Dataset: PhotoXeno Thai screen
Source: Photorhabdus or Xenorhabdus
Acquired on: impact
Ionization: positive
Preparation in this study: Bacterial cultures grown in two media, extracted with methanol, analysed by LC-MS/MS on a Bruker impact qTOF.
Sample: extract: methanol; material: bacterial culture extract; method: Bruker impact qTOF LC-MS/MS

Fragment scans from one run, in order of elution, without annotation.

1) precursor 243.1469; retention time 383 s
120.0799: 40
140.0484: 39
167.0602: 100
169.0758: 25
185.0716: 25
193.0755: 25
206.0832: 19
211.0868: 71
212.0901: 22
223.0868: 40

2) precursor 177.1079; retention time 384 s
101.0027: 100
103.0534: 77
105.0443: 51
106.9976: 27
115.0536: 98
116.0039: 47
117.0646: 26
120.0785: 79
129.0691: 32
155.0598: 53

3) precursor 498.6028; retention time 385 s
133.0848: 6
144.0761: 8
166.0900: 8
177.1124: 3
188.1030: 5
210.1166: 3
491.2784: 5
496.6003: 12
496.9378: 12
498.6057: 100

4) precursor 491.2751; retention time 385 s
133.0851: 100
144.0764: 69
166.0895: 75
177.1121: 53
188.1024: 68
210.1159: 51
221.1389: 29
232.1296: 44
254.1423: 26
491.2773: 29

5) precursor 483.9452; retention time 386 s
102.0661: 29
124.0798: 36
133.0853: 100
144.0763: 53
146.0931: 16
155.0987: 30
166.0900: 51
177.1121: 58
188.1027: 40
221.1385: 21

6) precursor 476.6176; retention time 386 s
102.0662: 39
124.0800: 33
133.0853: 100
146.0932: 26
155.0985: 55
177.1124: 67
199.1252: 31
221.1386: 32
243.1518: 11
265.1650: 11

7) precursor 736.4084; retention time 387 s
102.0664: 11
124.0801: 9
133.0857: 52
144.0757: 9
146.0926: 8
155.0990: 12
177.1126: 33
199.1255: 9
221.1389: 15
736.4127: 100

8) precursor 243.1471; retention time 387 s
98.0568: 37
103.0528: 37
120.0801: 100
140.0487: 37
153.8924: 45
154.0736: 77
166.9951: 35
167.0599: 35
168.9172: 65
172.1115: 46

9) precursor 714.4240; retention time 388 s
102.0667: 17
117.0900: 14
133.0856: 100
177.1120: 66
199.1237: 14
221.1362: 18
243.1505: 11
265.1660: 16
354.2379: 13
712.4960: 29

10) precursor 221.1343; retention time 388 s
97.9924: 11
101.9478: 11
118.9232: 10
134.9562: 53
158.0488: 10
165.0683: 15
189.0693: 12
191.0858: 100
192.0917: 40
193.0977: 14

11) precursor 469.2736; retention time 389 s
102.0659: 40
133.0845: 75
155.0984: 100
166.0917: 40
175.0389: 30
177.1148: 41
378.1528: 46
405.7400: 40
430.8686: 26
465.7659: 32

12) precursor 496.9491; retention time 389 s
102.0662: 33
124.0797: 37
133.0853: 100
144.0764: 53
146.0927: 33
155.0983: 29
166.0894: 52
177.1120: 77
188.1022: 35
221.1382: 40

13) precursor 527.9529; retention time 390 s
133.0855: 8
144.0764: 7
166.0895: 7
177.1122: 5
188.1032: 7
210.1161: 5
520.6295: 5
525.9514: 9
526.2944: 6
527.9569: 100

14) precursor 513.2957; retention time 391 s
102.0666: 28
124.0797: 28
133.0853: 100
144.0764: 44
166.0900: 49
177.1122: 62
188.1033: 42
199.1250: 25
221.1385: 30
232.1291: 25

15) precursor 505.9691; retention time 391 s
102.0664: 35
124.0797: 37
133.0851: 100
146.0931: 22
155.0986: 46
177.1121: 74
199.1254: 33
221.1389: 36
243.1513: 17
265.1645: 14

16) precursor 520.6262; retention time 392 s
102.0663: 35
124.0797: 33
133.0851: 100
146.0932: 28
155.0982: 43
177.1120: 65
199.1250: 26
221.1380: 33
243.1513: 13
265.1649: 13

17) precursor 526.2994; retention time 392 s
124.0798: 35
133.0853: 100
144.0761: 62
146.0933: 29
155.0981: 31
166.0900: 62
177.1119: 62
188.1029: 49
210.1160: 37
221.1384: 35

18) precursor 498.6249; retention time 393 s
102.0665: 61
124.0799: 58
133.0855: 100
144.0768: 46
155.0987: 23
166.0898: 63
177.1132: 92
188.1036: 29
199.1266: 26
210.1170: 20

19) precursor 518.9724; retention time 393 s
102.0664: 31
124.0796: 35
133.0854: 100
146.0933: 20
155.0985: 47
177.1121: 64
199.1253: 31
221.1386: 35
243.1512: 18
265.1648: 12

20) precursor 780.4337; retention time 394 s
124.0804: 9
133.0849: 100
146.0929: 12
155.0988: 20
175.0958: 9
177.1122: 46
221.1388: 17
243.1516: 9
309.1880: 10
780.4404: 40

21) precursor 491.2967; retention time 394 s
102.0664: 30
124.0819: 31
131.0701: 26
133.0850: 100
144.0766: 31
146.0929: 39
155.0984: 30
177.1114: 67
199.1252: 37
211.1424: 32

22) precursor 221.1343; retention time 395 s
115.0523: 8
132.9594: 10
134.9580: 32
143.0874: 9
166.0744: 9
189.0713: 8
191.0859: 100
192.0918: 27
203.0821: 9
204.0921: 11

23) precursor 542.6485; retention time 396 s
102.0663: 26
124.0797: 33
133.0855: 100
144.0759: 49
155.0986: 27
166.0902: 58
177.1123: 64
188.1029: 44
210.1161: 26
221.1387: 33

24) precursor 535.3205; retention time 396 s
102.0662: 33
124.0797: 33
133.0851: 100
146.0930: 25
155.0985: 42
177.1121: 67
199.1251: 34
221.1384: 39
243.1512: 19
265.1646: 19

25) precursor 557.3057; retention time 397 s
133.0851: 85
144.0763: 45
155.0986: 21
166.0898: 47
177.1119: 60
188.1032: 36
210.1160: 22
221.1387: 26
232.1293: 21
557.3080: 100

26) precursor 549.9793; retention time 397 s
102.0663: 31
124.0798: 37
133.0852: 100
146.0930: 20
155.0984: 41
177.1121: 66
199.1253: 31
221.1383: 36
243.1507: 19
265.1652: 15

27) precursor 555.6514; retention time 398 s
124.0798: 28
133.0852: 100
144.0761: 42
155.0982: 26
166.0898: 49
177.1121: 59
188.1029: 35
210.1162: 28
221.1378: 31
232.1292: 22

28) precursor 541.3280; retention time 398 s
133.0857: 100
144.0762: 41
146.0925: 23
166.0897: 49
177.1119: 54
188.1027: 29
199.1244: 28
210.1148: 26
221.1388: 34
313.1546: 26

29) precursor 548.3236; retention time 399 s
102.0663: 27
124.0802: 37
133.0853: 100
146.0929: 26
155.0986: 41
177.1121: 72
199.1254: 31
221.1383: 36
243.1519: 21
265.1644: 14

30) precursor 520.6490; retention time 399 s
133.0862: 65
185.1642: 66
204.0981: 95
213.1598: 51
348.1889: 40
379.7424: 100
397.7254: 76
463.2704: 97
463.7733: 41
513.2662: 41

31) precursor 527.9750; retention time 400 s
133.0846: 55
147.0753: 56
185.1643: 85
204.0980: 100
379.7426: 99
380.2440: 71
397.7257: 53
463.7722: 70
513.2656: 57
524.3141: 93

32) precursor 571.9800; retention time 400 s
133.0853: 100
144.0762: 45
155.0988: 27
166.0902: 42
177.1122: 60
188.1031: 36
210.1167: 26
221.1389: 30
232.1295: 28
571.9843: 52

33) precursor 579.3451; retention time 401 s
102.0663: 29
124.0797: 34
133.0853: 100
146.0929: 21
155.0983: 42
177.1122: 74
199.1254: 32
221.1387: 43
243.1518: 22
265.1648: 20

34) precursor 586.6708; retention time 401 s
102.0661: 28
124.0798: 26
133.0851: 100
144.0763: 52
146.0930: 26
166.0900: 52
177.1120: 67
188.1028: 42
210.1161: 29
221.1385: 34

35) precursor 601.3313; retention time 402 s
124.0798: 16
133.0853: 51
144.0760: 24
166.0897: 31
177.1118: 31
188.1033: 23
210.1162: 13
221.1380: 18
232.1291: 16
601.3331: 100

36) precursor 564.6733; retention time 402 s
102.0660: 30
124.0796: 27
133.0853: 100
146.0924: 23
155.0990: 50
177.1123: 83
199.1239: 29
221.1383: 46
243.1515: 18
265.1645: 23

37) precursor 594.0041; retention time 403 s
102.0662: 33
124.0797: 33
133.0853: 100
146.0931: 23
155.0984: 45
177.1121: 71
199.1253: 31
221.1382: 46
243.1513: 25
265.1653: 17

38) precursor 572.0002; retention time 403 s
124.0793: 47
133.0849: 100
144.0761: 23
146.0932: 32
166.0906: 25
177.1104: 41
188.1035: 33
210.1161: 27
221.1383: 21
232.1287: 31

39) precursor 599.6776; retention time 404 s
124.0800: 27
133.0851: 100
144.0764: 47
155.0987: 30
166.0898: 53
177.1121: 82
188.1029: 43
199.1252: 26
210.1154: 32
221.1383: 39

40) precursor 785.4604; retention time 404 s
133.0862: 100
166.0880: 42
175.0381: 42
177.1121: 46
181.0915: 34
213.1579: 54
285.1566: 39
527.6911: 39
626.3531: 34
785.4626: 56

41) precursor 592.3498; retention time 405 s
102.0660: 30
124.0793: 27
133.0851: 100
146.0927: 22
155.0986: 42
177.1123: 73
199.1251: 36
221.1376: 40
243.1506: 24
265.1649: 19

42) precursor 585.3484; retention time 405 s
124.0806: 18
133.0860: 53
144.0767: 18
166.0896: 13
177.1110: 25
210.1164: 16
221.1383: 16
303.0998: 100
304.1039: 21
340.2592: 15

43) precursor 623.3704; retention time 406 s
102.0662: 26
124.0796: 30
133.0852: 100
146.0928: 24
155.0984: 41
177.1122: 71
199.1252: 32
221.1382: 46
243.1513: 25
265.1646: 19

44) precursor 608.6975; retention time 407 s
102.0657: 27
124.0790: 35
133.0854: 100
146.0932: 23
155.0982: 41
177.1119: 77
199.1251: 39
221.1384: 53
243.1519: 35
265.1649: 24

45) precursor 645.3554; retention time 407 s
133.0853: 58
144.0764: 34
155.0985: 12
166.0899: 33
177.1122: 36
188.1031: 28
210.1159: 16
221.1378: 15
232.1302: 14
645.3607: 100

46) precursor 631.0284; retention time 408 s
133.0852: 100
144.0763: 48
155.0986: 29
166.0896: 54
177.1128: 69
188.1034: 41
210.1164: 34
221.1383: 33
232.1294: 29
631.0195: 56

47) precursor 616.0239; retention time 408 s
124.0789: 27
133.0850: 100
144.0768: 30
146.0927: 32
166.0904: 35
177.1124: 49
188.1027: 51
221.1384: 39
232.1289: 29
265.1642: 28

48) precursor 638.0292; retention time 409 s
102.0661: 29
124.0796: 29
133.0852: 100
146.0933: 23
155.0986: 40
177.1121: 73
199.1254: 32
221.1385: 42
243.1513: 21
265.1639: 18

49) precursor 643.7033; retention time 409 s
124.0796: 25
133.0854: 100
144.0759: 39
155.0985: 23
166.0904: 39
177.1120: 64
188.1032: 34
210.1162: 24
221.1386: 34
232.1291: 23

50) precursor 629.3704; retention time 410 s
124.0804: 35
133.0850: 100
144.0750: 30
166.0904: 34
177.1113: 91
188.1039: 47
199.1250: 29
210.1154: 42
221.1394: 42
232.1308: 38

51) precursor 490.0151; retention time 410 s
102.0662: 53
124.0798: 47
133.0852: 100
146.0930: 29
155.0985: 36
168.1076: 15
177.1120: 63
199.1254: 22
221.1382: 29
243.1513: 13

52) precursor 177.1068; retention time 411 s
101.0022: 100
103.0533: 36
107.0614: 15
115.0521: 20
117.0687: 34
120.0806: 28
122.0823: 15
127.0538: 16
128.0626: 20
129.0642: 18

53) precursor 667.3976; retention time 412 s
102.0662: 25
124.0798: 24
133.0852: 100
146.0930: 18
155.0987: 36
177.1121: 71
199.1255: 28
221.1385: 38
243.1510: 22
265.1642: 24

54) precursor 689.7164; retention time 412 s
133.0853: 63
144.0762: 26
166.0901: 35
177.1122: 38
188.1028: 29
221.1389: 20
232.1299: 19
687.7342: 22
688.0685: 21
689.7209: 100

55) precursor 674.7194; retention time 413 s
124.0799: 28
133.0853: 100
144.0765: 40
146.0933: 26
166.0902: 43
177.1117: 64
188.1027: 38
210.1160: 28
221.1382: 23
674.7122: 53

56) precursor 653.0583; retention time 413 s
102.0661: 45
124.0804: 35
133.0854: 100
146.0926: 27
155.0984: 43
177.1123: 91
199.1256: 31
221.1386: 41
243.1512: 31
265.1625: 20

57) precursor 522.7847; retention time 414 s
102.0664: 37
124.0798: 45
133.0853: 100
144.0762: 16
146.0931: 30
155.0984: 35
166.0899: 17
177.1121: 64
199.1250: 23
221.1385: 28

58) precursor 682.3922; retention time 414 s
102.0665: 19
124.0800: 27
133.0852: 100
146.0933: 21
155.0984: 30
177.1122: 64
199.1252: 30
221.1380: 42
243.1511: 19
265.1640: 18

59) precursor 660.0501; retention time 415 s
133.0855: 100
144.0757: 32
146.0907: 30
166.0891: 32
177.1122: 83
210.1149: 38
221.1384: 37
232.1285: 51
265.1654: 37
607.3904: 43

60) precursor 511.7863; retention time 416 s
102.0665: 43
124.0799: 52
133.0855: 100
146.0932: 30
155.0988: 39
168.1065: 18
177.1124: 68
199.1256: 22
221.1384: 33
243.1515: 17

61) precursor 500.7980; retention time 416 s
102.0665: 59
124.0800: 59
133.0851: 100
146.0933: 30
155.0989: 40
166.0901: 15
168.1064: 21
177.1120: 65
199.1256: 16
221.1382: 24

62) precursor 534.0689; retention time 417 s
102.0662: 43
124.0796: 45
133.0852: 100
146.0933: 29
155.0984: 33
168.1068: 14
177.1120: 64
199.1251: 23
221.1384: 33
265.1648: 16

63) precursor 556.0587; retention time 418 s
102.0665: 40
124.0797: 35
133.0853: 100
144.0761: 38
146.0931: 27
155.0982: 29
166.0899: 42
177.1120: 61
188.1030: 34
556.0591: 52

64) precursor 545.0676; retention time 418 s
102.0664: 42
124.0798: 45
133.0852: 100
146.0932: 32
155.0985: 38
168.1067: 15
177.1124: 61
199.1251: 22
221.1385: 32
243.1510: 14

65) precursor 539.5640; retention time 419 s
102.0663: 49
124.0797: 52
133.0851: 100
144.0763: 24
146.0929: 41
155.0982: 36
177.1122: 75
188.1029: 26
199.1248: 35
221.1382: 33

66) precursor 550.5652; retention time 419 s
102.0665: 37
124.0799: 43
133.0851: 100
144.0762: 27
146.0930: 32
155.0984: 35
166.0901: 27
177.1121: 65
199.1254: 25
221.1384: 33

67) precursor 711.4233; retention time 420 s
102.0664: 20
124.0792: 27
133.0851: 100
146.0931: 22
155.0984: 28
177.1120: 70
199.1259: 31
221.1371: 44
243.1507: 23
265.1642: 25

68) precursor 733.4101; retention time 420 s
102.0660: 25
124.0792: 29
133.0852: 100
144.0758: 30
166.0898: 43
177.1117: 58
188.1030: 40
210.1165: 29
221.1390: 25
733.4180: 32

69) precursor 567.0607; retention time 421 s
102.0662: 41
124.0798: 47
133.0852: 100
146.0932: 28
155.0986: 36
166.0904: 12
168.1070: 15
177.1122: 65
199.1253: 27
221.1387: 33

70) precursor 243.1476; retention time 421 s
105.0678: 27
120.0800: 22
140.0471: 14
145.0114: 15
153.8927: 15
154.0739: 32
172.0220: 53
184.0227: 30
228.0113: 100
229.0143: 15

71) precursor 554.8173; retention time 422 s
102.0662: 48
124.0796: 52
133.0853: 100
146.0932: 37
155.0987: 45
168.1069: 18
177.1123: 77
199.1250: 29
221.1382: 41
265.1643: 17

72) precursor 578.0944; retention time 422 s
102.0662: 40
124.0797: 43
133.0851: 100
146.0931: 31
155.0986: 34
177.1121: 68
199.1252: 23
221.1382: 34
243.1511: 16
265.1647: 15

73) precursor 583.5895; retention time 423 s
102.0663: 35
124.0796: 44
133.0851: 100
144.0760: 28
146.0929: 32
155.0985: 29
166.0898: 31
177.1120: 67
188.1026: 27
221.1380: 35

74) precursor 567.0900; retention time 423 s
102.0663: 46
124.0797: 49
133.0851: 100
146.0925: 33
155.0983: 40
177.1120: 69
199.1250: 31
221.1380: 41
243.1508: 17
265.1651: 19

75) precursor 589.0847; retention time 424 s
102.0663: 38
124.0797: 43
133.0852: 100
146.0930: 34
155.0983: 34
168.1069: 16
177.1121: 66
199.1251: 27
221.1385: 35
265.1648: 15

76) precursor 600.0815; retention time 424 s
102.0662: 36
124.0797: 42
133.0852: 100
146.0931: 32
155.0985: 37
168.1068: 17
177.1121: 64
199.1250: 23
221.1384: 34
265.1643: 16

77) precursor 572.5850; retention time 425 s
102.0663: 58
124.0797: 64
133.0855: 100
144.0758: 25
146.0931: 62
155.0982: 46
166.0894: 30
177.1116: 85
199.1251: 21
221.1386: 42

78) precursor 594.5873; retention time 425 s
102.0663: 44
124.0796: 42
133.0852: 100
144.0764: 25
146.0932: 34
155.0983: 30
166.0896: 25
177.1120: 66
199.1252: 26
221.1384: 36

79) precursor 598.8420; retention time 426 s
102.0663: 42
124.0796: 46
133.0852: 100
146.0930: 32
155.0982: 38
177.1121: 69
199.1251: 27
221.1385: 41
243.1513: 19
265.1639: 17

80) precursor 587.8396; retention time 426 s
102.0661: 42
124.0797: 46
133.0851: 100
146.0927: 34
155.0986: 48
168.1070: 20
177.1122: 71
199.1250: 30
221.1382: 40
243.1519: 21

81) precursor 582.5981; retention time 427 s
102.0662: 44
124.0799: 41
133.0852: 100
146.0935: 31
155.0988: 26
166.0897: 22
177.1122: 52
188.1030: 22
221.1393: 21
303.0990: 75

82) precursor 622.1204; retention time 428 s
102.0664: 31
124.0798: 41
133.0852: 100
146.0929: 29
155.0987: 34
177.1121: 69
199.1250: 27
221.1384: 31
243.1514: 18
265.1645: 17

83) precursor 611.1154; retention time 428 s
102.0662: 35
124.0799: 50
133.0853: 100
146.0931: 33
155.0984: 42
177.1121: 75
199.1251: 30
221.1384: 43
243.1518: 20
265.1649: 18

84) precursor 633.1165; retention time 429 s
102.0665: 35
124.0798: 43
133.0853: 100
146.0932: 33
155.0986: 35
177.1122: 69
199.1253: 26
221.1383: 36
243.1511: 17
265.1651: 17

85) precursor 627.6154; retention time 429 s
102.0662: 33
124.0798: 35
133.0851: 100
146.0932: 28
155.0986: 27
166.0898: 24
177.1124: 66
188.1027: 22
199.1253: 20
221.1383: 35

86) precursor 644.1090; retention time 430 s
102.0661: 31
124.0796: 46
133.0853: 100
146.0933: 27
155.0985: 29
168.1068: 18
177.1122: 70
199.1251: 25
221.1385: 33
243.1509: 20

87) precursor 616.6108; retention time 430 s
102.0662: 32
124.0796: 35
133.0851: 100
144.0756: 17
146.0928: 34
155.0979: 40
177.1121: 55
199.1248: 16
221.1386: 35
243.1513: 16

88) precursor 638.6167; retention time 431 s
102.0659: 30
124.0799: 37
133.0851: 100
144.0759: 21
146.0929: 30
155.0986: 35
166.0897: 27
177.1121: 71
188.1028: 22
221.1381: 35

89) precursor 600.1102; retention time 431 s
102.0663: 43
124.0799: 50
133.0851: 100
146.0931: 40
155.0984: 28
168.1070: 17
177.1125: 50
199.1264: 21
221.1387: 36
243.1522: 14

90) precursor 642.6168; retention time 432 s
102.0664: 30
124.0798: 42
133.0852: 100
146.0935: 32
155.0986: 35
168.1067: 18
177.1123: 75
199.1252: 29
221.1386: 44
243.1521: 20

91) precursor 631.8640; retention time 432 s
102.0663: 35
124.0799: 46
133.0853: 100
146.0926: 30
155.0987: 35
177.1120: 62
199.1251: 23
221.1390: 25
243.1531: 16
265.1647: 17

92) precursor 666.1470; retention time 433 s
102.0662: 33
124.0796: 41
133.0853: 100
146.0932: 32
155.0984: 37
177.1123: 66
199.1249: 28
221.1385: 40
243.1514: 20
265.1648: 17

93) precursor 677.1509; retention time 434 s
102.0661: 34
124.0798: 36
133.0853: 100
146.0933: 29
155.0984: 33
177.1123: 79
199.1251: 25
221.1384: 38
243.1516: 19
265.1647: 19

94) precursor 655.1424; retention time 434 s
102.0664: 31
124.0796: 49
133.0854: 100
146.0938: 31
155.0983: 23
177.1122: 67
199.1249: 21
221.1381: 48
243.1519: 22
265.1643: 20

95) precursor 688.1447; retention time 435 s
102.0663: 35
124.0799: 38
133.0853: 100
146.0933: 34
155.0984: 35
177.1122: 72
199.1251: 24
221.1383: 38
243.1510: 17
265.1645: 17

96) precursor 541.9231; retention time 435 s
102.0662: 53
124.0797: 56
133.0853: 100
146.0933: 39
155.0985: 35
168.1066: 19
177.1123: 67
199.1252: 21
221.1382: 32
243.1516: 18

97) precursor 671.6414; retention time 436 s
102.0658: 25
124.0799: 24
133.0853: 100
146.0932: 32
155.0991: 32
166.0903: 20
168.1066: 17
177.1127: 75
199.1256: 26
221.1378: 44

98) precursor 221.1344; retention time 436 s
115.0504: 13
134.9553: 54
161.0997: 10
165.0715: 11
189.0685: 10
190.0739: 12
191.0850: 100
192.0921: 33
202.0764: 17
203.0867: 13

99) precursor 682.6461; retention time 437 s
102.0661: 31
124.0793: 29
133.0855: 100
146.0928: 33
155.0984: 30
166.0896: 22
177.1120: 78
199.1250: 26
210.1151: 21
221.1384: 41

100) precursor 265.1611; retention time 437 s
97.9697: 24
99.0809: 17
120.0240: 27
134.9539: 50
160.9719: 18
163.0838: 28
191.0853: 31
191.1533: 36
192.0919: 100
220.0894: 27

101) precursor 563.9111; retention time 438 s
102.0664: 50
124.0797: 45
133.0852: 100
146.0930: 42
155.0983: 32
168.1070: 19
177.1123: 62
199.1252: 24
221.1385: 30
265.1646: 15

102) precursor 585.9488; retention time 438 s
102.0662: 42
124.0797: 51
133.0852: 100
146.0931: 37
155.0984: 33
168.1068: 16
177.1121: 65
199.1249: 22
221.1384: 32
265.1644: 15

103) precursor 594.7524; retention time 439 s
102.0663: 45
124.0798: 49
133.0851: 100
144.0761: 15
146.0931: 37
155.0986: 30
168.1071: 19
177.1122: 66
199.1252: 24
221.1384: 31

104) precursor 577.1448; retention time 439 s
102.0665: 44
124.0799: 52
133.0852: 100
146.0931: 42
155.0984: 36
168.1073: 20
177.1122: 62
199.1250: 27
221.1385: 35
243.1514: 15

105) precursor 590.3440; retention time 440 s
102.0663: 46
124.0797: 51
133.0852: 100
146.0929: 37
155.0984: 35
168.1066: 20
177.1121: 67
199.1251: 24
221.1383: 30
243.1507: 15

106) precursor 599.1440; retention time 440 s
102.0662: 46
124.0798: 57
133.0851: 100
146.0931: 40
155.0985: 33
168.1066: 19
177.1121: 62
199.1253: 23
221.1380: 34
265.1644: 16

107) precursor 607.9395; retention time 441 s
102.0661: 42
124.0797: 47
133.0852: 100
146.0931: 35
155.0983: 34
166.0898: 15
168.1067: 18
177.1120: 65
199.1250: 20
221.1383: 32

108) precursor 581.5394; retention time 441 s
102.0662: 46
124.0799: 46
133.0853: 100
146.0928: 42
155.0985: 26
168.1068: 19
177.1118: 63
199.1253: 18
221.1385: 31
303.0988: 23

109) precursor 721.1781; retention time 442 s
102.0667: 24
124.0792: 40
133.0850: 100
146.0931: 37
166.0884: 21
177.1120: 51
190.1193: 22
210.1168: 25
221.1374: 32
265.1649: 22

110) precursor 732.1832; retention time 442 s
102.0657: 22
124.0790: 22
133.0851: 100
146.0935: 20
155.0984: 29
166.0899: 23
177.1121: 58
188.1043: 18
221.1371: 45
254.1429: 18

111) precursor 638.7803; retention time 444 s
102.0664: 42
124.0798: 45
133.0853: 100
146.0931: 35
155.0984: 29
168.1070: 19
177.1121: 67
199.1250: 20
221.1383: 31
265.1647: 17

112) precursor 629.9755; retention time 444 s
102.0663: 44
124.0799: 45
133.0852: 100
146.0930: 36
155.0984: 37
168.1066: 18
177.1122: 65
199.1248: 23
221.1380: 36
265.1647: 17

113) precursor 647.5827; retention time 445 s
102.0661: 44
124.0797: 47
133.0852: 100
144.0762: 18
146.0932: 38
155.0984: 31
168.1068: 21
177.1121: 69
199.1251: 25
221.1385: 35

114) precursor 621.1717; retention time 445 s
102.0665: 45
124.0795: 43
133.0852: 100
144.0765: 18
146.0933: 43
155.0978: 32
168.1069: 18
177.1120: 66
199.1252: 21
221.1386: 33

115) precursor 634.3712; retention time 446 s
102.0663: 40
124.0797: 48
133.0855: 100
146.0931: 38
155.0988: 37
166.0903: 17
177.1123: 66
199.1251: 24
221.1388: 31
265.1646: 17

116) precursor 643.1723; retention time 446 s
102.0663: 49
124.0796: 50
133.0852: 100
146.0933: 34
155.0987: 31
166.0903: 20
177.1123: 68
199.1254: 23
221.1386: 36
243.1507: 19

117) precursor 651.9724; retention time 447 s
102.0664: 39
124.0795: 53
133.0852: 100
146.0925: 36
155.0981: 35
168.1070: 19
177.1120: 74
199.1251: 28
221.1380: 38
265.1640: 16

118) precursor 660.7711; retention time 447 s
102.0663: 46
124.0799: 48
133.0853: 100
146.0930: 33
155.0983: 29
168.1069: 21
177.1122: 61
199.1246: 26
221.1381: 34
243.1519: 21
